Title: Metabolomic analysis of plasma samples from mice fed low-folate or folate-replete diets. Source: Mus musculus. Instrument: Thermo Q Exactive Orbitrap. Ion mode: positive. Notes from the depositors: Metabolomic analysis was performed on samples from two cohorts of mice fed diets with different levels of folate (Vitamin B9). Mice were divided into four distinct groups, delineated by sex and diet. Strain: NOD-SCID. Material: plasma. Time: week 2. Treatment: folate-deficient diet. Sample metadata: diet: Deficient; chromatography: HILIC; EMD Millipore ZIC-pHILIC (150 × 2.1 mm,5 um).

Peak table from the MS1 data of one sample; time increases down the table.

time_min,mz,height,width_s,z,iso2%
4.90,90.177,1.2e5,26,-,-
4.90,165.102,1.0e5,11,-,-
4.90,102.091,9.0e4,7,-,-
4.92,152.047,5.7e5,24,-,-
4.92,298.114,4.7e5,22,-,-
4.92,166.107,4.1e5,12,-,-
4.92,621.564,3.1e5,33,-,-
4.92,83.049,2.1e5,11,-,-
4.92,814.686,1.7e5,55,-,-
4.92,89.618,1.5e5,11,-,-
4.92,804.738,1.2e5,12,-,-
4.92,173.117,1.0e5,9,-,-
4.92,812.670,9.9e4,12,-,-
4.94,103.955,3.5e5,147,-,-
4.94,137.107,3.5e5,12,-,-
4.94,166.142,3.2e5,11,-,-
4.94,121.966,3.1e5,83,-,-
4.94,215.094,2.8e5,44,-,-
4.94,129.099,2.2e5,9,-,-
4.94,338.144,2.2e5,28,-,-
4.94,174.107,1.6e5,22,-,-
4.94,185.077,1.2e5,30,-,-
4.94,87.062,1.2e5,32,-,-
4.94,421.199,1.2e5,16,-,-
4.96,146.118,6.5e5,20,-,-
4.96,113.035,2.9e5,18,-,-
4.96,154.044,2.3e5,26,-,-
4.96,87.175,1.9e5,18,-,-
4.98,84.285,8.7e5,70,-,-
4.98,84.508,4.9e5,12,-,-
4.98,548.297,3.7e5,20,-,-
4.98,91.054,3.0e5,12,-,-
4.98,84.620,2.7e5,34,-,-
4.98,175.116,2.6e5,16,-,-
4.98,129.109,2.2e5,19,-,-
4.98,168.150,1.6e5,45,-,-
4.98,120.066,1.1e5,12,-,-
4.98,92.732,1.0e5,27,-,-
4.98,371.315,9.3e4,14,-,-
5.00,165.114,6.1e5,237,-,-
5.00,190.086,5.2e5,19,-,-
5.00,886.785,3.8e5,22,-,-
5.00,144.081,3.2e5,18,-,-
5.00,119.073,2.8e5,14,-,-
5.00,199.116,2.8e5,20,-,-
5.00,87.063,1.6e5,27,-,-
5.00,121.065,1.4e5,9,-,-
5.00,92.676,1.2e5,27,-,-
5.00,87.286,1.2e5,13,-,-
5.00,79.054,1.1e5,18,-,-
5.02,167.084,4.2e5,15,-,-
5.02,93.070,3.6e5,21,-,-
5.02,207.113,3.5e5,19,-,-
5.02,107.049,3.3e5,21,-,-
5.02,121.078,3.3e5,18,-,-
5.02,178.118,3.1e5,18,-,-
5.02,128.108,2.6e5,15,-,-
5.02,217.140,2.3e5,20,-,-
5.02,359.265,2.2e5,18,-,-
5.02,189.148,2.1e5,38,-,-
5.02,404.218,2.0e5,22,-,-
5.02,203.184,1.9e5,26,-,-
5.02,220.077,1.8e5,26,-,-
5.02,336.193,1.3e5,8,-,-
5.02,839.632,1.1e5,22,-,-
5.02,159.113,1.0e5,6,-,-
5.02,816.639,1.0e5,8,-,-
5.02,445.165,9.9e4,17,-,-
5.02,90.290,9.7e4,32,-,-
5.04,158.090,6.7e5,21,-,-
5.04,114.073,3.0e5,13,-,-
5.04,842.735,1.9e5,18,-,-
5.04,148.076,1.5e5,13,-,-
5.04,544.340,1.0e5,7,-,-
5.04,434.038,8.9e4,8,-,-
5.06,883.776,7.4e5,24,-,-
5.06,886.116,6.1e5,19,-,-
5.06,140.079,5.6e5,19,-,-
5.06,84.508,5.1e5,12,-,-
5.06,90.066,2.5e5,25,-,-
5.06,804.068,2.5e5,11,-,-
5.06,212.013,2.2e5,31,-,-
5.06,152.107,1.9e5,22,-,-
5.06,146.081,1.9e5,37,-,-
5.06,558.323,1.9e5,21,-,-
5.06,89.618,1.9e5,13,-,-
5.06,781.253,1.5e5,19,-,-
5.06,198.113,1.5e5,20,-,-
5.06,768.552,1.3e5,38,-,-
5.06,147.984,1.3e5,63,-,-
5.06,110.078,1.2e5,14,-,-
5.06,746.567,1.2e5,31,-,-
5.06,213.160,1.0e5,8,-,-
5.06,89.729,9.7e4,34,-,-
5.08,120.085,6.9e5,19,-,-
5.08,210.050,4.1e5,27,-,-
5.08,129.110,3.5e5,15,-,-
5.08,168.089,2.9e5,4,-,-
5.08,884.445,2.5e5,12,-,-
5.08,933.457,1.6e5,28,-,-
5.08,104.057,1.4e5,22,-,-
5.08,127.098,1.3e5,17,-,-
5.08,284.124,1.3e5,89,-,-
5.08,744.588,1.2e5,9,-,-
5.08,212.128,1.1e5,28,-,-
5.08,98.077,1.1e5,20,-,-
5.08,97.040,1.0e5,15,-,-
5.08,81.045,1.0e5,11,-,-
5.08,92.601,9.8e4,39,-,-
5.10,882.773,1.1e6,19,3,-
5.10,829.419,7.0e5,26,-,-
5.10,168.093,3.4e5,12,-,-
5.10,120.116,3.2e5,19,-,-
5.10,77.038,2.4e5,18,-,-
5.10,246.134,1.9e5,18,-,-
5.10,801.618,1.6e5,21,-,-
5.10,702.561,1.2e5,55,-,-
5.10,422.184,1.2e5,26,-,-
5.10,120.096,9.4e4,11,-,-
5.12,884.110,3.7e5,22,-,-
5.12,887.119,3.3e5,5,-,-
5.12,169.084,3.3e5,14,-,-
5.12,166.143,3.2e5,11,-,-
5.12,328.139,3.2e5,24,-,-
5.12,269.074,2.2e5,12,-,-
5.12,129.143,1.9e5,19,-,-
5.12,119.073,1.8e5,8,-,-
5.12,785.648,1.7e5,17,-,-
5.12,176.175,1.6e5,20,-,-
5.12,156.077,1.5e5,45,-,-
5.12,92.602,1.3e5,23,-,-
5.12,228.123,1.1e5,25,-,-
5.13,886.451,6.3e5,19,-,-
5.13,74.096,2.2e5,41,-,-
5.13,212.176,2.2e5,30,-,-
5.13,151.061,1.5e5,13,-,-
5.13,92.638,1.4e5,32,-,-
5.13,127.088,8.7e4,9,-,-
5.15,828.549,2.1e5,8,-,-
5.15,804.402,1.9e5,9,-,-
5.15,836.744,1.8e5,22,-,-
5.15,165.076,1.6e5,22,-,-
5.15,190.098,1.5e5,30,-,-
5.15,301.139,1.3e5,14,-,-
5.15,887.562,1.3e5,32,-,-
5.15,208.108,1.2e5,34,-,-
5.15,92.676,1.1e5,17,-,-
5.17,392.287,5.3e5,402,-,-
5.17,768.586,1.4e5,27,-,-
5.17,123.092,1.2e5,31,-,-
5.17,394.189,1.1e5,23,-,-
5.17,247.092,1.1e5,9,-,-
5.19,286.139,2.3e5,41,-,-
5.19,92.639,1.5e5,18,-,-
5.19,302.171,1.3e5,26,-,-
5.19,172.097,1.2e5,30,-,-
5.19,249.185,1.1e5,8,-,-
5.21,621.062,3.2e5,33,-,-
5.21,189.073,3.0e5,15,-,-
5.21,87.175,1.7e5,12,-,-
5.21,156.066,1.5e5,19,-,-
5.23,829.752,2.5e5,39,-,-
5.23,621.815,2.2e5,9,-,-
5.23,123.964,1.9e5,32,-,-
5.23,73.066,1.2e5,11,-,-
5.23,812.671,1.2e5,14,-,-
5.23,227.103,1.0e5,26,-,-
5.23,123.040,8.6e4,18,-,-
5.25,840.398,2.4e5,14,-,-
5.25,120.077,1.8e5,6,-,-
5.25,98.071,1.4e5,15,-,-
5.25,139.098,1.4e5,13,-,-
5.25,250.988,1.1e5,19,-,-
5.25,257.165,8.7e4,7,-,-
5.27,144.066,2.9e5,23,-,-
5.27,151.097,1.2e5,30,-,-
5.27,228.232,1.0e5,8,-,-
5.27,251.047,9.6e4,42,-,-
5.27,188.092,9.6e4,19,-,-
5.29,836.076,7.2e5,19,-,-
5.29,168.069,4.9e5,18,-,-
5.29,843.069,2.8e5,15,-,-
5.29,841.067,2.4e5,14,-,-
5.29,313.091,1.9e5,13,-,-
5.29,310.147,9.3e4,7,-,-
5.31,141.066,5.9e5,25,-,-
5.31,92.008,4.3e5,47,-,-
5.31,126.074,2.5e5,24,-,-
5.31,215.070,1.2e5,12,-,-
5.31,226.107,1.1e5,15,-,-
5.31,843.738,1.1e5,12,-,-
5.31,127.056,1.1e5,8,-,-
5.33,314.088,4.9e5,12,-,-
5.33,193.088,4.4e5,11,-,-
5.33,213.094,3.8e5,162,-,-
5.33,210.114,3.6e5,11,-,-
5.33,193.134,3.3e5,186,-,-
5.33,312.128,3.1e5,13,-,-
5.33,423.183,2.1e5,25,-,-
5.33,848.394,1.8e5,6,-,-
5.33,836.544,1.4e5,14,-,-
5.33,157.067,1.3e5,7,-,-
5.33,830.566,1.2e5,19,-,-
5.33,201.087,1.1e5,12,-,-
5.33,186.113,1.1e5,17,-,-
5.33,254.140,1.0e5,13,-,-
5.33,366.210,1.0e5,20,-,-
5.33,136.087,9.3e4,14,-,-
5.35,166.097,6.3e5,125,-,-
5.35,137.046,5.6e5,13,-,-
5.35,836.410,4.5e5,19,-,-
5.35,135.096,4.1e5,23,-,-
5.35,842.401,3.2e5,19,3,-
5.35,237.123,2.2e5,18,-,-
5.35,92.083,1.6e5,39,-,-
5.35,252.161,1.2e5,18,-,-
5.35,215.103,1.2e5,18,-,-
5.35,705.581,1.2e5,24,-,-
5.35,209.118,1.1e5,13,-,-
5.35,140.082,1.1e5,21,-,-
5.35,200.128,1.0e5,21,-,-
5.35,864.574,1.0e5,14,-,-
5.35,746.604,9.3e4,14,-,-
5.35,331.002,8.9e4,21,-,-
5.37,132.102,1.2e6,4,-,-
5.37,455.188,7.9e5,17,1,-
5.37,228.098,6.2e5,14,-,-
5.37,212.086,4.5e5,37,-,-
5.37,92.046,3.4e5,47,-,-
5.37,91.971,3.2e5,28,-,-
5.37,132.066,3.0e5,18,-,-
5.37,840.733,2.6e5,15,-,-
5.37,861.091,2.0e5,15,3,-
5.37,574.317,1.7e5,25,-,-
5.37,212.178,1.7e5,6,-,-
5.37,235.135,1.6e5,17,-,-
5.37,255.134,1.3e5,10,-,-
5.37,277.199,1.0e5,23,-,-
5.37,137.096,9.6e4,17,-,-
5.37,848.766,9.4e4,10,-,-
5.39,84.508,4.1e5,21,-,-
5.39,621.313,3.7e5,15,-,-
5.39,248.170,3.1e5,172,-,-
5.39,843.403,1.9e5,14,-,-
5.39,250.080,1.7e5,18,-,-
5.39,804.738,1.5e5,13,-,-
5.39,297.160,1.2e5,71,-,-
5.39,166.123,9.6e4,21,-,-
5.39,193.159,9.4e4,28,-,-
5.39,173.081,9.4e4,8,-,-
5.39,171.109,8.7e4,12,-,-
5.39,401.247,8.7e4,11,-,-
5.41,905.593,1.7e5,39,-,-
5.41,175.123,1.3e5,15,-,-
5.41,163.075,1.0e5,30,-,-
5.43,95.060,1.0e6,236,-,-
5.43,148.097,3.1e5,19,-,-
5.43,439.185,2.7e5,21,-,-
5.43,431.305,1.9e5,31,-,-
5.43,206.140,1.0e5,18,-,-
5.43,271.166,1.0e5,24,-,-
5.43,101.071,8.8e4,22,-,-
5.45,573.314,3.6e5,37,-,-
5.45,237.911,2.4e5,30,-,-
5.45,244.111,1.8e5,19,-,-
5.45,405.199,1.7e5,22,-,-
5.47,168.150,9.9e4,27,-,-
5.49,182.027,3.1e5,15,-,-
5.51,322.847,1.9e5,18,-,-
5.51,135.094,1.5e5,23,-,-
5.53,324.845,3.0e5,15,-,-
5.53,445.164,1.6e5,48,-,-
5.53,326.844,1.4e5,6,-,-
5.55,130.159,5.9e5,26,1,-
5.55,186.185,2.1e5,21,-,-
5.57,237.196,1.2e5,46,-,-
5.57,522.379,8.7e4,12,-,-
5.59,102.066,1.3e6,15,1,-
5.59,430.302,7.9e5,32,-,-
5.59,121.072,7.8e5,14,-,-
5.61,215.035,1.6e5,14,-,-
5.61,84.620,1.1e5,13,-,-
5.61,249.185,9.2e4,24,-,-
5.63,126.066,3.0e5,23,-,-
5.63,263.168,2.2e5,25,-,-
5.65,85.076,1.0e5,13,-,-
5.65,303.228,9.6e4,19,-,-
5.65,132.091,9.2e4,16,-,-
5.65,258.108,9.0e4,21,-,-
5.67,514.312,6.1e5,23,1,-
5.67,132.063,3.1e5,15,-,-
5.67,136.076,2.8e5,15,-,-
5.67,146.060,1.9e5,22,-,-
5.67,231.074,1.7e5,19,-,-
5.67,371.217,1.2e5,17,-,-
5.67,139.112,1.1e5,12,-,-
5.69,192.065,6.1e5,16,-,-
5.69,132.097,5.9e5,16,-,-
5.69,135.096,3.7e5,48,-,-
5.69,132.109,2.4e5,13,-,-
5.69,146.118,2.1e5,13,-,-
5.69,132.094,1.5e5,19,-,-
5.70,209.092,1.1e6,19,1,-
5.70,138.116,6.6e5,16,-,-
5.70,130.159,3.5e5,13,-,-
5.70,235.050,2.2e5,19,-,-
5.70,140.125,1.0e5,10,-,-
5.70,933.458,9.2e4,9,-,-
5.70,416.028,9.1e4,16,-,-
5.72,294.154,4.8e5,37,-,-
5.72,135.107,3.6e5,42,-,-
5.72,221.035,2.4e5,15,-,-
5.72,316.136,2.0e5,13,-,-
5.72,193.095,1.3e5,20,-,-
5.72,237.048,1.2e5,14,-,-
5.72,172.153,1.1e5,76,-,-
5.72,97.040,1.1e5,29,-,-
5.72,794.602,1.1e5,12,-,-
5.74,173.128,4.6e5,15,-,-
5.74,87.093,1.8e5,15,-,-
5.74,370.354,1.7e5,87,-,-
5.74,213.160,9.9e4,27,-,-
5.74,266.196,9.1e4,10,-,-
5.76,116.107,3.3e5,16,-,-
5.76,133.099,3.3e5,17,-,-
5.76,370.233,3.0e5,45,1,-
5.76,84.620,1.6e5,9,-,-
5.76,226.118,1.6e5,22,-,-
5.76,229.118,1.5e5,22,-,-
5.76,301.172,1.3e5,12,-,-
5.76,812.671,1.2e5,23,-,-
5.76,361.139,1.0e5,9,-,-
5.76,141.123,9.5e4,8,-,-
5.76,94.065,9.2e4,19,-,-
5.76,96.862,8.6e4,12,-,-
5.78,84.508,4.0e5,7,-,-
5.78,132.061,3.2e5,15,-,-
5.78,176.066,3.0e5,23,-,-
5.78,133.108,1.9e5,20,-,-
5.78,126.055,1.2e5,9,-,-
5.78,394.189,1.0e5,22,-,-
5.78,497.343,9.1e4,21,-,-
5.80,221.092,3.4e5,16,-,-
5.80,86.099,2.5e5,7,-,-
5.80,362.138,1.2e5,15,-,-
5.80,848.392,9.9e4,10,-,-
5.80,422.184,8.9e4,12,-,-
5.80,96.901,8.8e4,9,-,-
5.82,85.028,1.1e6,6,-,-
5.82,187.058,2.0e5,12,-,-
5.82,87.175,1.5e5,25,-,-
5.82,447.347,1.4e5,22,-,-
5.82,90.177,1.0e5,20,-,-
5.82,96.864,1.0e5,15,-,-
5.82,251.000,8.6e4,23,-,-
5.84,84.508,3.6e5,9,-,-
5.84,158.118,3.5e5,82,-,-
5.84,91.971,2.7e5,33,-,-
5.84,838.627,1.9e5,12,-,-
5.84,677.210,1.9e5,8,-,-
5.84,860.420,1.8e5,7,3,-
5.84,190.107,1.5e5,22,-,-
5.84,746.568,1.2e5,29,-,-
5.84,840.398,1.1e5,8,-,-
5.84,174.112,1.1e5,7,-,-
5.84,160.097,9.7e4,18,-,-
5.84,92.732,9.4e4,24,-,-
5.86,835.074,1.2e6,29,3,-
5.86,205.121,6.2e5,7,-,-
5.86,369.351,5.7e5,74,-,-
5.86,92.045,2.8e5,24,-,-
5.86,621.062,2.8e5,33,2,-
5.86,151.144,2.6e5,15,-,-
5.86,303.071,1.8e5,13,-,-
5.86,228.123,1.2e5,17,-,-
5.86,92.676,9.8e4,12,-,-
5.86,270.145,9.0e4,14,-,-
5.88,836.076,7.3e5,23,-,-
5.88,135.097,3.8e5,45,-,-
5.88,164.071,2.5e5,13,-,-
5.88,204.142,1.6e5,5,-,-
5.88,92.082,1.5e5,28,-,-
5.88,92.639,1.2e5,24,-,-
5.88,139.113,1.2e5,16,-,-
5.88,92.638,8.6e4,27,-,-
5.90,204.048,5.4e5,9,-,-
5.90,129.105,4.3e5,8,-,-
5.90,207.130,1.8e5,19,-,-
5.90,804.403,1.7e5,17,-,-
5.90,165.076,9.1e4,8,-,-
5.90,142.123,9.1e4,13,-,-
5.92,172.170,1.1e6,22,-,-
5.92,676.207,2.7e5,24,-,-
5.92,125.107,1.9e5,21,-,-
5.92,836.744,1.3e5,9,-,-
5.92,198.113,1.0e5,9,-,-
5.92,127.039,1.0e5,17,-,-
5.94,205.121,8.0e5,10,-,-
5.94,204.198,6.6e5,13,-,-
5.94,204.136,6.6e5,13,-,-
